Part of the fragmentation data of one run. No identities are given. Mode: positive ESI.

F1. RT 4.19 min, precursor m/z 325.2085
51.942,233
96.092,217
125.057,217
129.092,270
137.076,317
146.995,259
155.105,217
176.895,233
178.101,286
211.005,317
219.028,233
231.869,238
245.082,233
258.104,243
269.214,270
277.181,1000
278.180,243
285.068,238
291.176,233
309.177,249
323.186,222
323.223,280

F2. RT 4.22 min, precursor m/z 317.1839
107.085,87
154.056,96
158.105,79
162.978,88
191.145,85
197.977,83
217.118,99
225.041,101
244.991,90
252.231,90
253.060,99
260.151,87
267.234,166
275.201,110
280.134,107
288.186,98
299.171,92
299.194,162
299.270,107
305.366,96
308.667,107
315.228,1000

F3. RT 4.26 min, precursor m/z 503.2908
108.088,935
157.041,836
172.833,820
179.090,770
195.179,803
201.127,820
212.192,852
213.019,803
215.109,820
274.897,820
293.179,770
344.995,984
351.108,918
363.150,803
400.682,869
417.262,787
433.229,787
441.968,852
460.320,787
461.136,803
486.275,787
500.246,1000

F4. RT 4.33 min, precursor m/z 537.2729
113.097,946
113.124,891
114.097,782
147.123,836
158.018,855
179.108,800
181.132,782
188.144,873
219.136,836
251.123,909
307.232,855
314.948,818
321.268,964
341.239,1000
387.001,891
399.106,873
421.135,800
476.192,800
483.960,1000
494.168,909
532.765,964
535.464,855

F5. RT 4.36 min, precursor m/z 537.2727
103.059,620
105.070,709
119.085,684
188.142,620
195.171,1000
200.034,570
201.136,633
209.189,582
257.019,595
258.178,924
269.197,557
347.156,582
373.167,696
399.122,671
401.929,696
413.311,684
471.818,722
476.949,696
491.258,557
498.490,646
534.742,595
535.221,772

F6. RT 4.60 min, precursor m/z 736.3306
174.145,77
237.133,76
262.217,76
287.251,95
290.206,137
295.141,96
327.214,87
362.162,120
364.174,170
365.177,104
379.271,87
390.264,80
408.278,79
473.197,85
504.263,79
551.161,77
556.327,1000
557.328,399
574.340,99
646.905,82
650.828,79
654.343,79

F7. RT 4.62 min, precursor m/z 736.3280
119.085,33
121.065,37
123.119,37
151.117,44
164.105,37
165.164,69
166.168,33
174.156,52
188.164,36
193.160,35
226.949,68
256.158,48
262.211,33
362.158,65
364.178,122
540.804,34
553.766,33
556.326,1000
557.330,397
558.335,72
673.223,33
732.841,33

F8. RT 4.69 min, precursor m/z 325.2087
95.082,473
108.942,484
125.099,580
139.070,623
179.105,505
191.993,462
243.167,537
245.122,548
248.005,451
249.920,473
257.108,602
259.090,484
260.928,559
262.924,473
272.918,441
277.213,548
284.291,462
285.280,752
300.180,462
302.919,462
307.221,1000
308.223,527

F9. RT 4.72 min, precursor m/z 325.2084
105.066,291
109.064,291
153.124,344
162.135,338
167.108,377
188.133,351
209.116,265
229.216,311
235.174,272
242.203,358
268.091,272
277.095,272
278.245,272
281.096,364
285.276,1000
285.846,265
286.285,311
304.291,285
307.216,285
323.098,278
323.159,358
323.260,537

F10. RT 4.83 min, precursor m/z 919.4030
131.052,1000
163.034,606
243.095,394
282.967,442
332.158,375
362.217,490
383.155,365
421.061,394
425.901,385
565.949,461
658.055,394
677.971,433
678.983,519
758.794,539
769.977,442
781.141,375
789.991,375
807.251,442
841.327,385
855.461,442
868.774,452
874.025,375

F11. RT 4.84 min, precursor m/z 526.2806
142.058,918
206.123,657
214.170,726
223.129,931
243.132,575
250.106,575
277.187,561
279.062,630
285.836,671
298.149,575
300.138,644
311.350,617
332.962,589
360.893,671
388.176,822
390.256,644
397.184,617
403.242,575
406.914,617
481.870,739
506.356,863
524.306,1000

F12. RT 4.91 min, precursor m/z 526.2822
109.025,605
136.032,580
164.110,592
179.143,592
187.090,605
216.070,716
222.122,691
223.126,1000
225.138,642
311.143,605
344.191,938
355.937,592
361.245,827
388.173,592
390.240,925
396.209,888
404.158,605
413.240,679
421.957,617
444.868,592
474.692,691
478.727,654

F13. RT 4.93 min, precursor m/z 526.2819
122.061,548
133.089,643
153.168,643
165.074,583
186.073,571
235.268,810
236.135,548
236.163,595
242.125,548
271.002,548
272.005,714
289.271,548
305.175,571
313.157,595
375.144,571
382.218,655
389.031,571
390.238,1000
456.159,559
523.102,619
523.270,571
524.254,690

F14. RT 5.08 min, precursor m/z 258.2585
99.117,483
103.079,538
116.108,440
137.108,407
142.165,450
156.093,516
171.058,450
175.031,659
179.964,516
181.127,527
190.169,560
196.953,461
197.057,593
200.003,648
214.767,637
216.128,505
219.213,604
219.971,516
221.905,626
240.271,571
246.026,483
256.263,1000

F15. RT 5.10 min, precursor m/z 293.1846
102.088,382
134.117,358
140.107,496
147.118,325
149.026,561
156.989,399
158.964,699
160.132,952
174.150,512
194.113,358
208.125,374
214.091,325
214.215,325
229.135,358
230.006,317
237.182,382
263.818,333
273.220,1000
278.155,342
282.138,399
291.199,618
291.240,447

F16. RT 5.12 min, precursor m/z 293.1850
110.062,233
123.087,291
134.108,291
140.106,302
145.093,244
160.134,1000
161.137,651
189.941,291
191.179,302
210.999,244
211.995,291
223.951,320
225.045,343
226.945,244
232.927,279
235.952,273
238.059,262
250.055,256
255.073,390
273.212,733
291.111,302
291.191,279

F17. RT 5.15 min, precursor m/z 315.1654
65.048,588
121.062,721
139.074,736
157.078,750
163.145,588
183.151,618
184.135,603
197.137,662
208.134,633
227.100,633
231.030,573
236.221,706
239.181,603
266.286,706
272.126,779
274.959,691
275.071,779
275.167,588
295.304,706
299.119,588
313.205,1000
313.269,618

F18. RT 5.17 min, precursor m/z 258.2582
103.087,704
111.080,833
119.009,722
133.979,833
147.978,1000
173.149,741
175.985,667
178.161,685
179.105,741
179.958,815
197.954,833
200.921,722
210.050,759
217.986,833
221.188,833
223.101,815
238.022,667
243.083,685
256.260,444
256.308,908

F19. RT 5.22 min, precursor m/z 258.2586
56.942,509
101.057,411
135.114,509
139.145,437
141.125,339
143.127,393
173.122,420
188.002,473
190.178,589
212.066,348
225.078,357
232.189,437
235.112,625
239.094,321
239.131,437
239.196,366
245.137,357
256.135,473
256.266,1000
256.302,786

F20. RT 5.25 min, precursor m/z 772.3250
203.053,335
312.252,247
331.250,247
332.220,300
346.177,259
409.152,271
409.341,282
444.273,435
446.287,535
462.290,418
462.409,365
510.275,618
510.311,276
533.279,265
571.827,247
592.324,624
593.325,435
594.335,488
594.393,247
624.333,1000
625.340,865
732.381,253

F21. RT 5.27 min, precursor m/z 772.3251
203.052,76
330.204,181
331.205,79
332.217,156
444.272,289
445.277,153
446.285,368
447.287,160
462.280,67
510.264,189
511.275,65
571.347,162
592.321,563
593.322,148
594.337,387
594.388,97
595.340,203
596.347,61
624.332,1000
625.337,252
626.339,156
630.324,66

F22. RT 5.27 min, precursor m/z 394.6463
101.005,475
103.059,451
111.116,451
149.027,459
158.996,459
169.053,467
192.103,451
214.930,484
226.039,418
240.135,525
264.121,500
265.128,467
268.084,705
282.138,467
314.164,475
320.654,1000
321.158,443
330.179,508
341.172,426
347.181,615
374.735,443
392.237,713

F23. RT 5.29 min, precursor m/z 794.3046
104.991,69
306.193,65
354.199,112
355.207,98
365.199,70
370.195,178
371.194,93
378.071,73
392.211,92
396.213,69
532.246,1000
533.251,366
533.527,66
534.247,145
587.331,68
594.387,78
632.321,105
641.314,78
646.315,338
647.310,128
692.912,88
775.364,92

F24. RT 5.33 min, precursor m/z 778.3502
153.075,89
332.202,124
333.220,107
368.205,106
445.267,135
446.284,180
448.300,93
449.314,84
592.324,93
593.315,109
594.337,137
595.336,159
597.355,139
626.344,104
627.338,131
628.386,91
659.279,88
772.378,141
773.411,159
774.391,1000
775.393,405
776.408,117

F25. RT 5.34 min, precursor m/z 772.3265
203.052,51
330.205,157
332.220,128
444.272,261
445.276,68
446.286,535
447.291,128
510.266,240
511.268,50
570.340,118
571.342,77
572.349,41
592.323,442
593.326,121
594.339,533
595.343,118
596.343,47
610.333,61
611.336,40
624.334,1000
625.338,280
626.341,83

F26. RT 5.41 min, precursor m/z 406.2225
131.052,833
141.995,1000
145.047,816
146.940,1000
173.972,917
176.974,783
177.992,833
178.967,816
190.971,900
208.025,750
209.102,867
256.126,850
263.008,850
293.141,767
312.671,767
313.129,816
313.157,967
338.657,767
346.223,850
378.203,867
379.178,1000
404.241,867

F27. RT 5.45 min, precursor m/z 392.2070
149.026,406
159.018,288
170.013,406
177.024,642
187.012,307
193.157,401
214.037,727
232.047,330
264.090,363
268.083,307
275.075,297
294.109,288
305.148,840
314.156,382
314.660,788
315.159,514
320.654,1000
321.153,557
330.159,443
346.170,349
347.182,415
364.181,349

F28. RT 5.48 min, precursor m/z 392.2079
154.016,335
156.032,291
158.022,313
172.027,505
194.163,302
195.029,346
214.037,539
232.048,379
232.132,286
242.001,291
256.113,291
286.102,302
305.144,286
314.159,335
320.653,1000
321.152,461
321.177,324
321.653,302
322.664,286
323.666,313
346.163,775
364.175,539

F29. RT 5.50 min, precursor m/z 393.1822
149.023,652
149.057,435
154.017,342
214.037,837
232.049,375
262.214,304
264.123,440
268.087,337
273.129,310
301.080,337
305.152,533
314.156,619
320.653,1000
321.158,331
322.661,386
323.156,424
329.165,326
330.165,299
335.166,299
341.181,315
364.180,337
381.184,310

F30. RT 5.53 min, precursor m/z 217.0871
179.044,709
198.156,465
199.118,581
215.093,1000

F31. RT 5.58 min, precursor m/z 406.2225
70.063,1000
95.092,949
147.026,695
168.149,932
199.120,881
200.952,695
224.902,814
230.142,881
260.038,712
285.057,780
288.933,695
294.253,916
308.221,881
319.228,763
325.971,763
346.234,881
353.150,814
354.261,899
362.968,746
381.331,780
386.250,746
394.173,763

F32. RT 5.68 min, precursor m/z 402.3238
105.069,375
140.008,350
149.138,325
207.990,309
224.908,433
239.058,333
266.995,350
277.062,467
280.120,350
283.261,1000
294.956,433
297.305,375
300.159,350
319.843,392
327.053,450
335.242,367
347.812,392
360.085,358
361.192,350
362.149,333
387.241,317
397.228,433

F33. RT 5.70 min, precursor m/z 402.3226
127.088,344
165.059,312
171.118,293
176.990,350
199.073,261
209.105,414
211.034,516
227.059,268
234.841,274
253.082,299
283.261,1000
283.939,306
286.065,325
294.201,312
299.168,497
323.213,306
327.196,325
337.267,261
345.896,268
346.229,268
358.237,325
382.186,261

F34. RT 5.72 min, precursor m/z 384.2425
95.092,45
109.100,34
111.078,42
114.051,48
116.069,185
135.006,34
149.130,46
173.073,43
209.188,128
210.191,34
211.195,42
227.201,51
230.205,43
256.254,39
296.160,38
324.255,1000
325.257,137
326.260,61
342.262,53
354.156,37
366.258,35
382.259,51

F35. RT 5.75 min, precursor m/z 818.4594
154.085,109
272.255,91
289.270,83
320.007,79
326.280,90
330.189,563
331.189,124
332.194,77
376.321,93
422.312,85
536.394,94
618.439,284
619.430,253
620.443,109
636.441,549
637.446,144
654.454,188
656.466,102
672.465,1000
673.473,464
674.471,138
675.461,86

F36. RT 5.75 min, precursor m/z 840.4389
185.965,149
195.112,189
315.008,186
383.281,166
408.204,226
417.188,230
426.177,176
454.245,172
466.973,162
489.236,172
490.091,155
531.160,172
594.388,388
595.397,196
665.287,149
676.428,162
694.453,1000
695.452,510
696.461,189
697.442,152
796.756,155
797.469,152

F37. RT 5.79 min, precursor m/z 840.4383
226.950,65
309.230,58
352.171,91
408.201,118
455.302,68
481.323,61
594.395,302
595.403,181
596.406,69
626.389,64
668.832,79
672.496,79
673.471,96
676.438,126
694.449,1000
695.452,701
696.452,291
697.472,80
736.444,88
740.457,447
741.457,170
742.466,92

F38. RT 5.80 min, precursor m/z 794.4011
175.152,256
217.121,372
223.160,244
315.001,244
317.187,302
324.245,256
325.063,238
331.189,238
352.152,261
377.244,296
412.209,238
525.311,244
556.152,244
599.341,261
641.039,296
674.649,279
680.402,331
722.412,1000
731.490,296
747.928,256
791.368,244
792.427,732

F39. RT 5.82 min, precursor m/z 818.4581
149.133,35
230.135,21
233.226,29
261.257,24
330.190,265
331.195,65
376.319,42
618.433,108
619.442,58
620.440,26
636.447,144
637.451,53
654.455,133
655.459,43
656.465,26
672.467,1000
673.470,509
674.475,120
675.476,34
815.496,20

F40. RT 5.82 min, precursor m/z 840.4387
308.149,150
330.198,62
386.258,62
408.201,201
409.206,112
594.400,231
595.396,175
596.404,56
626.388,104
636.398,80
673.485,66
674.520,63
676.443,74
694.450,1000
695.453,453
696.452,110
697.450,115
698.456,67
740.453,343
741.456,289
742.470,81
767.440,56

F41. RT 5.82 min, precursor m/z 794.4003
129.989,226
213.083,337
220.121,216
241.062,212
288.193,216
397.232,221
400.249,216
439.675,332
511.296,490
544.320,240
566.356,250
579.354,351
580.377,279
625.353,375
632.169,279
695.402,341
720.377,245
722.409,851
723.413,572
724.417,322
732.329,250
792.426,1000

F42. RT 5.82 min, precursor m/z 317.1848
92.916,353
107.081,216
109.102,265
111.076,255
121.104,260
131.084,255
135.112,201
145.102,284
153.053,221
155.073,275
159.131,294
163.143,270
165.791,221
173.131,245
179.066,235
181.081,216
202.096,221
210.119,206
235.134,226
298.277,279
315.157,216
315.225,1000

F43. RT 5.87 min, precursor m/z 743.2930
141.126,709
146.068,694
154.120,736
243.946,820
265.040,1000
281.140,694
295.082,778
327.697,792
351.898,820
372.156,694
399.977,848
409.194,736
453.147,681
467.213,694
521.204,986
535.234,736
570.335,764
596.223,722
693.322,1000
724.875,709
726.338,889
734.743,709

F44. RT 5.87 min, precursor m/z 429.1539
189.084,398
206.979,316
210.044,489
211.057,526
226.952,316
228.051,323
270.112,316
343.178,413
347.198,428
348.707,368
352.294,398
355.709,376
356.210,368
357.714,489
367.241,331
368.133,338
368.214,1000
369.227,346
371.159,331
380.892,331
405.146,398
427.279,361

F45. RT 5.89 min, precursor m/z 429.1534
66.032,576
133.088,566
147.137,606
161.101,576
197.137,434
226.947,586
246.069,556
261.127,445
303.979,515
311.325,455
343.067,475
346.362,455
347.214,495
347.718,485
353.205,576
355.704,465
366.935,455
368.215,1000
369.215,778
375.090,445
427.255,647
427.304,505

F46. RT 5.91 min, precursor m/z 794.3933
149.021,132
178.050,121
181.952,104
196.130,119
245.153,110
284.935,126
320.078,117
374.270,99
378.044,112
380.168,115
406.257,148
407.255,242
408.262,161
409.209,99
606.372,106
722.400,137
741.418,117
745.725,108
753.160,106
753.651,132
783.896,108
792.433,1000

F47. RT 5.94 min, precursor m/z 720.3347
135.001,90
137.092,85
165.162,98
230.936,79
262.214,323
369.211,104
376.176,114
378.194,221
406.250,114
429.210,119
496.218,90
515.313,79
536.230,83
570.345,1000
571.201,121
571.343,306
571.448,79
572.344,88
603.479,88
661.802,79
703.389,83
718.237,121

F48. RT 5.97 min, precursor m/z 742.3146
220.928,129
330.205,475
385.226,129
387.224,129
406.255,504
422.851,134
428.677,131
444.270,485
444.359,161
445.271,228
446.288,209
447.303,172
456.198,236
480.250,228
570.319,131
592.318,378
593.318,164
594.328,1000
595.334,298
610.329,212
611.338,215
740.140,126

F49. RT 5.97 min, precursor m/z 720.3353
111.078,63
121.065,74
131.061,70
165.162,125
169.107,70
193.163,172
230.136,82
262.216,107
302.175,63
308.670,70
365.017,73
376.196,65
378.191,149
379.197,150
440.284,65
570.341,1000
571.343,603
572.349,111
573.342,66
588.349,185
589.351,100
716.221,70

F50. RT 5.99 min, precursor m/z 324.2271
98.066,733
111.116,600
127.139,667
141.147,587
164.151,747
172.093,640
181.190,653
185.087,733
237.262,667
245.081,573
258.907,720
267.268,1000
277.101,653
278.106,733
279.065,640
279.228,747
280.810,667
281.212,640
285.270,707
293.199,667
301.104,587
322.271,707

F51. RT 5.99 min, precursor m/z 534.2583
98.972,276
124.997,264
135.858,282
138.056,264
139.056,287
158.962,293
194.080,592
242.162,310
252.128,276
280.210,385
308.144,793
309.157,276
324.141,535
330.202,650
368.011,362
380.165,1000
414.235,333
430.215,276
444.273,546
462.284,339
495.310,333
532.364,322

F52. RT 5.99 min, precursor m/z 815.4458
186.087,426
242.178,435
256.082,417
330.194,509
368.218,1000
369.223,639
428.230,695
432.322,454
438.195,500
470.251,445
474.150,463
474.947,546
532.173,435
636.267,537
701.398,417
723.146,454
728.420,481
756.418,519
758.888,417
792.487,426
811.557,528
812.517,435

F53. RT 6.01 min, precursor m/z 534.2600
176.068,146
194.079,247
195.082,138
227.090,154
252.125,123
281.099,162
308.148,1000
324.138,522
330.201,906
331.198,212
348.212,158
374.686,107
379.236,119
380.164,694
381.167,175
384.688,103
384.867,103
444.275,265
462.282,678
463.283,337
516.303,187
517.292,115

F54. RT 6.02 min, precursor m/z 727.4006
138.098,656
199.106,672
233.124,860
271.143,656
287.153,953
306.173,797
319.022,1000
341.261,766
346.241,687
369.234,672
429.254,625
469.224,766
495.336,687
525.749,891
528.224,781
557.809,938
573.363,813
670.171,625
709.424,672
723.403,656
723.502,969
725.291,641

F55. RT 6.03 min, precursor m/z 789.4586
251.158,21
309.201,27
326.671,21
346.236,90
347.242,46
362.312,33
386.299,25
406.256,1000
407.258,302
408.261,63
422.185,21
424.260,28
608.425,27

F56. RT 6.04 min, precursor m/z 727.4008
183.105,542
246.098,611
249.128,667
316.043,542
317.183,542
320.890,639
369.226,708
390.267,597
406.251,1000
414.907,611
428.238,819
441.312,569
454.160,736
468.328,528
507.310,583
515.250,708
567.365,569
641.270,583
646.202,639
723.501,611
724.377,583
725.185,597

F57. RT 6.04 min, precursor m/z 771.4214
180.065,734
216.070,703
260.150,781
317.247,781
324.255,1000
325.254,781
336.270,657
352.888,672
353.183,703
355.096,828
384.275,985
392.169,688
406.258,657
428.238,938
446.303,703
555.185,657
566.370,672
596.004,703
660.957,688
684.867,750
686.190,766
766.521,734

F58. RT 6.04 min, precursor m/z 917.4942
223.148,28
308.076,27
308.147,28
323.164,32
330.158,44
370.204,35
380.166,48
381.168,41
462.279,44
463.297,58
465.289,39
485.257,29
495.327,34
512.316,28
516.287,57
534.303,1000
534.423,33
535.306,272
536.306,89
585.978,27
677.980,30
915.574,29

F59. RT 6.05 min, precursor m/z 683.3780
138.051,750
151.964,573
217.159,603
226.957,603
236.971,677
255.054,706
311.929,573
313.213,839
333.029,647
406.257,897
418.139,618
422.209,618
435.243,750
478.252,618
528.274,647
535.294,1000
597.954,750
608.008,662
614.141,632
631.018,618
657.789,618
681.464,603

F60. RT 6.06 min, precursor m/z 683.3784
82.955,887
115.115,1000
181.081,742
210.038,710
257.136,839
273.072,774
343.219,710
355.186,710
360.239,726
368.014,774
372.927,887
380.143,807
441.102,855
531.138,726
575.759,790
590.223,855
599.238,710
605.454,677
641.380,839
655.194,693
675.872,807
679.928,693

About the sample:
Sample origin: Cyanobacteria
MS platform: maXis
Preparation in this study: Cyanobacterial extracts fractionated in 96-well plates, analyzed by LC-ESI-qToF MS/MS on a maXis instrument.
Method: LC-ESI-qToF MS/MS, maXis
Title: Cyanobacteria
